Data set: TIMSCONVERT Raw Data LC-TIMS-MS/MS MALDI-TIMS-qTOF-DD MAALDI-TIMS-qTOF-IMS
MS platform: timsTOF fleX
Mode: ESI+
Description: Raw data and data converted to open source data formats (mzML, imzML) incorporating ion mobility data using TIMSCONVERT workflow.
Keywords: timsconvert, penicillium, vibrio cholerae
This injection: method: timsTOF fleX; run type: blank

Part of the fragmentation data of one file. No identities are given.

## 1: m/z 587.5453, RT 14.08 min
peak_mz: 587.552; 393.298; 130.159
int: 100; 9; 33

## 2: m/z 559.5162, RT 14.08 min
peak_mz: 559.522; 248.175; 102.127; 102.098
int: 100; 5; 6; 1

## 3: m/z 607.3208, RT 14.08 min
peak_mz: 607.327; 607.323; 607.320; 539.277; 472.383; 434.323; 175.958; 129.058; 111.083; 101.061
int: 100; 64; 32; 4; 4; 4; 4; 5; 7; 6

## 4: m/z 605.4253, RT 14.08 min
peak_mz: 605.432; 605.428; 605.424; 605.421; 537.345; 537.334; 411.127; 110.036; 105.070; 100.115
int: 55; 34; 46; 100; 32; 42; 24; 38; 24; 39

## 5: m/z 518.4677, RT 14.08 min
peak_mz: 518.465; 211.187; 211.180; 198.151; 154.125; 107.087
int: 100; 9; 13; 13; 6; 9

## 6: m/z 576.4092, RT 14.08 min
peak_mz: 576.416; 560.386; 559.391; 515.669; 507.143; 303.232; 300.177; 255.063
int: 100; 27; 31; 29; 23; 35; 4; 27

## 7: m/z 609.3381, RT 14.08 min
peak_mz: 609.342; 609.339; 177.127
int: 100; 52; 1

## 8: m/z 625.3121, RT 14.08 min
peak_mz: 625.318; 625.314; 625.306; 623.376; 623.360; 623.324; 423.208
int: 100; 29; 17; 3; 4; 3; 3

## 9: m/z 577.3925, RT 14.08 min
peak_mz: 577.392; 575.426; 575.377; 561.393; 491.346; 447.265; 359.230; 359.209; 200.241; 142.940
int: 100; 6; 4; 2; 4; 2; 5; 2; 8; 3

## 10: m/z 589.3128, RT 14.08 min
peak_mz: 589.319; 589.315; 589.311; 545.043; 105.070
int: 39; 41; 100; 13; 25

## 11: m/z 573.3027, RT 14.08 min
peak_mz: 573.309; 573.306; 573.302; 573.298; 505.273; 448.108; 421.233; 275.189; 171.062; 105.072
int: 100; 88; 45; 18; 8; 8; 9; 9; 17; 11

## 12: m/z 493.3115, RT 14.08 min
peak_mz: 493.317; 493.313; 493.306; 461.218; 457.121; 358.802; 321.173; 203.070; 171.066; 112.049
int: 100; 37; 42; 4; 10; 4; 4; 7; 8; 7
